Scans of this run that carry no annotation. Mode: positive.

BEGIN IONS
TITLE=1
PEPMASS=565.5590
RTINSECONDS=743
179.112 6
207.089 6
281.296 11
282.278 74
283.289 27
299.310 25
300.305 11
309.326 16
310.308 100
311.313 11
327.337 15
328.345 8
518.281 7
521.242 7
END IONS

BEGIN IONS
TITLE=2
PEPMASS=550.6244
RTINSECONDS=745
138.081 1
221.085 1
223.062 1
248.135 1
265.209 1
285.017 2
298.343 3
299.067 2
299.358 1
383.168 1
392.176 1
488.404 1
548.184 1
550.629 100
END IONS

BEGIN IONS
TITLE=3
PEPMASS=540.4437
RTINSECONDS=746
133.085 14
237.113 5
241.207 5
270.990 5
281.302 10
282.279 100
283.281 37
283.342 5
283.925 5
284.284 11
299.309 7
394.056 5
461.280 7
485.305 7
END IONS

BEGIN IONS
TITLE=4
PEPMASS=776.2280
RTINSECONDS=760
167.054 23
223.065 30
225.040 18
239.095 14
285.005 23
299.060 73
355.069 100
356.067 41
357.066 24
359.031 51
360.027 15
371.098 38
373.083 14
429.092 26
END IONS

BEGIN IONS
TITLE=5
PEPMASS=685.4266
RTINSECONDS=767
157.122 49
163.139 35
225.038 46
239.124 33
303.016 38
328.075 36
355.069 57
496.287 68
497.271 33
547.465 100
552.320 42
629.383 34
682.286 32
683.432 63
END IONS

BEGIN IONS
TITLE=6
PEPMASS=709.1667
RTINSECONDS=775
299.071 12
301.071 12
355.067 11
357.067 30
358.065 26
362.032 17
363.026 20
373.093 18
375.089 14
433.084 18
551.323 14
663.460 13
707.165 100
709.165 63
END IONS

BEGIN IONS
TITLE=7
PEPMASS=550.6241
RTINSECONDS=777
103.013 6
111.041 4
115.077 7
118.095 4
181.082 4
209.055 6
247.020 4
261.067 4
298.353 4
299.062 10
299.368 4
321.133 4
464.208 6
550.630 100
END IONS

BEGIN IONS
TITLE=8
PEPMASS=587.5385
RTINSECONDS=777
95.087 7
148.032 6
171.079 7
185.129 6
197.062 5
213.096 6
234.982 5
239.127 6
271.165 5
273.144 8
275.076 6
354.151 5
558.000 8
587.546 100
END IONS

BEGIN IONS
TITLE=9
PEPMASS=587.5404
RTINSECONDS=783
97.062 79
184.096 79
187.093 76
195.108 73
215.125 86
227.213 79
251.126 97
289.067 75
352.165 94
383.304 77
457.439 79
474.111 79
498.262 98
585.206 100
END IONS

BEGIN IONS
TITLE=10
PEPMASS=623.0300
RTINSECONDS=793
269.940 7
309.945 7
351.959 9
393.970 21
413.976 10
415.974 14
455.982 33
475.990 13
477.986 35
478.984 8
540.005 83
541.009 16
558.011 28
623.031 100
END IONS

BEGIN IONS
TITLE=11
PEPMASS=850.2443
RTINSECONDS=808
223.065 22
239.088 9
281.053 11
285.005 12
299.058 27
301.067 11
355.072 100
356.069 39
357.065 21
359.026 37
371.103 29
429.091 28
430.096 17
445.119 10
END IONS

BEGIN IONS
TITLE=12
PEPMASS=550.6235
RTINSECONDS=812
95.086 8
158.866 8
161.138 8
172.052 6
185.039 10
228.207 6
247.113 6
290.087 6
297.283 8
341.322 7
488.235 7
492.152 7
494.318 6
550.624 100
END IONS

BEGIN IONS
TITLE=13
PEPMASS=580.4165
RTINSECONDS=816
115.076 13
223.106 6
224.090 7
229.156 7
281.151 7
297.309 6
349.066 8
354.191 6
380.240 19
406.195 7
435.169 6
561.083 6
578.669 12
580.416 100
END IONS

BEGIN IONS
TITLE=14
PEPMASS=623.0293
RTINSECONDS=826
126.011 9
248.978 11
274.929 9
331.952 15
351.970 14
393.978 30
415.980 16
455.984 18
457.989 9
475.997 21
477.988 29
540.009 84
558.025 43
623.033 100
END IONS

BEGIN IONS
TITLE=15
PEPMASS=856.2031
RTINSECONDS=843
251.025 7
285.011 7
287.013 9
299.064 9
356.068 12
357.067 20
358.076 9
360.031 9
361.020 11
373.096 7
417.036 9
431.103 8
587.559 7
856.208 100
END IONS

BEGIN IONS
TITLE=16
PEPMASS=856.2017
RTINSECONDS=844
175.031 5
216.920 8
218.921 7
226.949 7
247.990 5
268.977 8
285.018 6
300.062 7
355.067 10
357.075 10
362.025 6
373.130 5
374.089 7
856.210 100
END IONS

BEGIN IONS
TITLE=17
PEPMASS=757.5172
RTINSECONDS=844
157.100 12
158.960 9
175.135 15
186.122 10
216.919 27
226.949 27
352.901 11
358.863 7
362.942 16
420.898 15
505.069 9
691.511 9
755.538 13
757.524 100
END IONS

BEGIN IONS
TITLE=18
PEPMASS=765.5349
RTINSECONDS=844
102.126 17
158.966 15
165.013 11
175.033 10
216.923 14
226.951 19
251.024 13
296.989 9
301.986 9
352.899 10
424.996 10
734.523 9
763.002 9
765.540 100
END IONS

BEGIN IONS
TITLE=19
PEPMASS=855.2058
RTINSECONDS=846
205.978 9
216.918 12
223.068 11
226.953 24
247.990 9
251.030 9
268.988 12
301.057 9
311.015 13
317.221 13
371.106 10
387.003 10
400.998 9
855.208 100
END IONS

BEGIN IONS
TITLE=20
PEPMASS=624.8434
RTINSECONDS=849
158.965 14
216.922 21
226.949 27
331.951 5
476.003 5
540.006 9
622.027 100
623.029 13
END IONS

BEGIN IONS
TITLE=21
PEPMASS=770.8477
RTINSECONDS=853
158.964 14
226.951 100
227.953 4
294.940 8
362.928 25
430.916 14
END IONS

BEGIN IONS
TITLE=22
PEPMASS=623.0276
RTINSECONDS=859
206.968 4
289.947 6
331.949 13
393.967 16
413.973 8
415.974 11
455.986 9
475.992 13
477.988 28
478.981 7
540.005 61
541.014 8
558.015 28
623.032 100
END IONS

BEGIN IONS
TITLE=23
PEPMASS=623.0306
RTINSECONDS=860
287.950 7
331.954 7
393.967 19
411.983 7
413.975 14
415.970 16
455.985 14
457.986 7
475.995 19
477.989 37
540.007 95
541.009 12
558.016 29
623.032 100
END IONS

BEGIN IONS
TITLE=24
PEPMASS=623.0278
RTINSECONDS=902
289.944 6
331.956 12
351.961 6
353.957 6
393.971 23
413.977 14
415.972 14
455.987 16
475.992 22
477.988 34
540.007 89
541.007 9
558.017 26
623.033 100
END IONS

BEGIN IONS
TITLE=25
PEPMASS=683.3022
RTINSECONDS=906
133.115 8
229.115 8
259.058 9
291.059 8
436.863 8
447.191 9
466.039 8
511.055 8
585.345 10
588.265 8
594.710 8
622.026 100
623.025 23
652.771 9
END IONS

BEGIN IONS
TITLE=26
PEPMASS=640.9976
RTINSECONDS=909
98.031 95
124.114 86
129.104 89
158.122 100
199.103 88
244.094 98
244.132 92
330.153 85
413.866 95
421.148 86
526.114 96
591.193 89
598.060 98
603.027 96
END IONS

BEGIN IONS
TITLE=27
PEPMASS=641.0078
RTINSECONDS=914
136.061 50
318.130 72
374.144 51
374.190 53
454.536 51
465.693 57
485.172 52
497.281 50
503.099 48
542.041 58
569.563 49
602.022 100
622.023 74
624.831 72
END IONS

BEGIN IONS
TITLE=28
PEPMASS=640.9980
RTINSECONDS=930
111.044 57
112.050 61
115.087 45
199.074 49
230.123 46
392.108 50
407.162 44
413.118 55
469.230 49
550.048 72
566.846 44
602.016 100
603.023 45
614.298 44
END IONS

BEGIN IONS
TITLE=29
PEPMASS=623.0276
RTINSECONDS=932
289.942 8
331.954 13
351.958 10
393.970 24
413.976 15
415.973 17
455.988 21
457.983 7
475.995 20
477.990 37
540.006 100
541.008 13
558.018 32
623.032 97
END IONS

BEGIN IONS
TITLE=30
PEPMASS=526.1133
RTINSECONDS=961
136.059 20
150.085 8
152.055 100
164.053 12
164.993 15
176.056 18
194.067 33
204.092 9
225.121 10
231.101 10
278.089 25
296.099 17
314.109 48
368.685 8
END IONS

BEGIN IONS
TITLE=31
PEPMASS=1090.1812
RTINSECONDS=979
152.056 57
153.065 6
363.860 5
364.064 100
365.066 10
386.042 9
576.088 4
727.144 16
728.118 8
729.132 4
END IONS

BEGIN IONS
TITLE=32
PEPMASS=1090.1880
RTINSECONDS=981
152.057 46
364.066 100
365.069 15
386.045 7
727.138 17
728.120 10
END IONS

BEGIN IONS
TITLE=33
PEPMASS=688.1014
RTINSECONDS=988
152.057 100
153.057 14
167.084 5
296.095 4
314.113 6
364.064 27
365.072 10
366.079 4
END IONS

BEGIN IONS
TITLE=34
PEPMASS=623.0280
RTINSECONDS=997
290.927 6
331.955 11
351.961 8
393.971 25
413.977 15
415.972 14
455.987 21
457.982 6
475.993 24
477.990 37
540.006 98
541.008 11
558.015 35
623.032 100
END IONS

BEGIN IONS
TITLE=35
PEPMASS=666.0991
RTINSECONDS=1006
97.028 20
112.051 12
113.032 7
152.060 9
181.099 7
225.975 7
325.043 26
334.036 7
347.040 14
384.147 6
540.012 18
594.947 6
622.022 100
623.027 10
END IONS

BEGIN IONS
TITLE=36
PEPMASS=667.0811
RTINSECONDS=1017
112.048 5
122.029 8
152.057 35
325.037 7
344.070 5
347.020 8
374.162 6
459.069 9
540.021 7
558.024 9
561.238 6
584.876 6
622.032 100
623.038 38
END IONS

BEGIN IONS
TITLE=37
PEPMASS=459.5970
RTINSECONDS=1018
97.027 14
112.048 32
113.054 10
136.062 100
152.056 60
198.078 7
248.080 8
261.095 10
347.025 24
348.079 18
349.077 9
401.961 8
449.679 10
456.960 11
END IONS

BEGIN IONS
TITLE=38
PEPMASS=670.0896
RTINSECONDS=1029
134.045 7
152.056 84
224.988 6
351.864 6
378.909 6
450.800 6
459.825 7
480.060 7
571.199 7
576.061 6
622.029 100
623.029 13
626.533 6
670.088 7
END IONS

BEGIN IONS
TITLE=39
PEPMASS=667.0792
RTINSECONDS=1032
112.048 12
113.055 7
152.059 32
153.039 6
273.129 5
362.989 5
426.020 6
435.143 5
532.017 5
540.006 10
559.026 8
622.027 100
623.043 21
641.593 5
END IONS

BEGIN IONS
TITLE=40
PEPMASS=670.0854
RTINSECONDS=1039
112.050 7
113.053 7
152.056 19
192.019 6
255.917 7
458.932 6
476.010 6
486.836 9
539.998 7
582.011 6
622.029 100
623.035 15
624.020 6
633.317 6
END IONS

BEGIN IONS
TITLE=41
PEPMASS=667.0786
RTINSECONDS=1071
152.057 15
185.069 9
261.030 5
319.807 5
474.944 8
474.976 6
558.010 8
622.023 100
623.028 26
END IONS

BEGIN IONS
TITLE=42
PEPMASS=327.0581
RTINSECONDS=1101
97.027 10
112.051 82
113.051 4
136.061 100
137.063 6
176.065 4
176.999 9
227.062 8
END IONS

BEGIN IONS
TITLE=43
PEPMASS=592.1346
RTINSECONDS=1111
97.026 12
120.082 8
130.067 8
152.055 100
153.040 8
153.054 9
166.050 8
178.051 8
189.086 11
201.123 10
308.136 8
336.175 8
481.521 8
509.620 8
END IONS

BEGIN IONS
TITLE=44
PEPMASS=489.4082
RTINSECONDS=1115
144.101 8
163.093 7
164.038 7
166.050 12
227.065 10
234.063 11
258.069 7
426.342 15
444.351 100
445.356 35
446.356 29
447.345 11
470.128 7
489.403 77
END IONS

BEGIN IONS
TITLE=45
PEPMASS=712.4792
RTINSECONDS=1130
120.965 15
135.115 9
164.009 40
280.268 8
339.289 8
415.219 10
549.481 12
571.476 23
572.483 14
575.507 100
576.504 10
667.417 10
669.463 12
670.443 10
END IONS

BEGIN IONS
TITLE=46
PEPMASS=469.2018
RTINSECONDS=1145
120.079 7
136.077 13
137.093 7
203.166 6
221.113 6
229.147 6
263.062 6
273.127 7
309.694 6
313.142 7
360.212 7
361.105 8
423.118 8
469.206 100
END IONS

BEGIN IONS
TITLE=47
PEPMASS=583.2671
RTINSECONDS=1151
152.063 5
175.091 6
175.128 6
181.092 5
192.160 5
231.176 5
242.038 5
297.131 6
324.144 5
455.994 7
538.282 5
557.210 5
558.013 18
583.273 100
END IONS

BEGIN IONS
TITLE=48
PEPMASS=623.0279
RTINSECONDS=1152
289.941 8
331.954 13
351.957 10
393.971 26
413.979 12
415.973 14
455.988 14
457.985 7
475.994 25
477.989 34
540.005 98
541.009 12
558.014 32
623.033 100
END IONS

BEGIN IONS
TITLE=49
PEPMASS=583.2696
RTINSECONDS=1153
156.983 5
190.994 5
229.154 5
236.946 5
245.091 8
255.003 6
265.062 6
270.060 5
273.035 5
319.266 6
330.124 6
538.252 5
558.024 10
583.272 100
END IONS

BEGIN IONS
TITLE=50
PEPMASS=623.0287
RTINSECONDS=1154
287.948 7
331.951 14
351.960 8
393.971 25
413.977 12
415.972 13
455.986 23
457.984 7
475.993 23
477.988 39
540.006 98
541.009 9
558.016 35
623.031 100
END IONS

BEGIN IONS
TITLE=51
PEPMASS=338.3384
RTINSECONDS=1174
97.063 81
111.083 48
114.094 54
135.115 100
146.100 49
170.152 76
181.096 53
184.162 47
189.132 55
193.978 54
205.189 47
206.081 50
229.016 56
248.027 47
END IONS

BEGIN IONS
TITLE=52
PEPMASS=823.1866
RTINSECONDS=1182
103.079 12
164.084 8
217.052 8
225.128 9
231.029 11
321.167 10
523.475 14
549.490 12
554.004 100
556.008 15
642.055 8
686.092 15
821.385 13
823.183 15
END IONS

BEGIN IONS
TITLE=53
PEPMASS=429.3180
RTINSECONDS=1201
107.084 8
120.907 7
147.119 6
185.020 7
221.087 7
260.086 6
279.172 8
361.129 10
371.287 7
372.131 7
387.206 14
388.173 8
427.306 11
429.318 100
END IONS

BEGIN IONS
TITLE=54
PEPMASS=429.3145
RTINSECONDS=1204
103.123 5
111.119 3
158.965 4
175.013 3
189.135 4
244.031 4
247.142 3
253.140 5
371.133 3
371.170 6
410.982 3
427.265 3
427.310 13
429.317 100
END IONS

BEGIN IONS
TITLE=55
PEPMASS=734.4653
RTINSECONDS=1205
103.039 15
164.010 10
167.983 10
185.991 14
243.999 9
413.204 12
478.226 13
589.513 19
590.522 11
591.518 11
592.552 9
731.530 9
732.450 16
734.471 100
END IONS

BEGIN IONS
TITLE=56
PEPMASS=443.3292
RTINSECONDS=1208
125.099 31
131.005 100
132.987 39
144.084 37
147.120 39
175.038 31
214.983 33
271.094 37
277.289 39
312.172 38
321.044 35
358.941 33
441.141 33
441.316 63
END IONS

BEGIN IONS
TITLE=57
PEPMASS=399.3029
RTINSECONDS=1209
126.092 6
136.003 7
148.940 6
168.082 6
235.184 7
236.137 6
243.073 10
254.036 6
263.085 6
336.243 8
337.235 22
343.217 8
397.293 10
399.308 100
END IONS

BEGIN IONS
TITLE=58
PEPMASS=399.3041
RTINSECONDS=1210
151.071 6
160.044 6
162.047 6
181.087 6
194.078 7
205.054 9
209.077 5
262.120 5
284.159 6
291.160 6
336.229 6
337.165 5
356.206 5
399.306 100
END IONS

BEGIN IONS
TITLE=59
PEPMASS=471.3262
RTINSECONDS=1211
119.084 6
126.976 8
132.990 25
162.052 8
185.115 7
197.106 8
200.950 10
220.991 7
229.088 8
233.085 6
299.240 9
349.021 7
400.990 8
471.325 100
END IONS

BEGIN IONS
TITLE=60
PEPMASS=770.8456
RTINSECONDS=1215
158.964 21
226.950 100
227.957 5
294.939 6
362.927 27
430.913 18
END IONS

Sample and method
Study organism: Colostethus panamansis
MS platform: maXis
Sample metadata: medium: R2A broth; extract: ethyl acetate; setting: ventral skin
Study: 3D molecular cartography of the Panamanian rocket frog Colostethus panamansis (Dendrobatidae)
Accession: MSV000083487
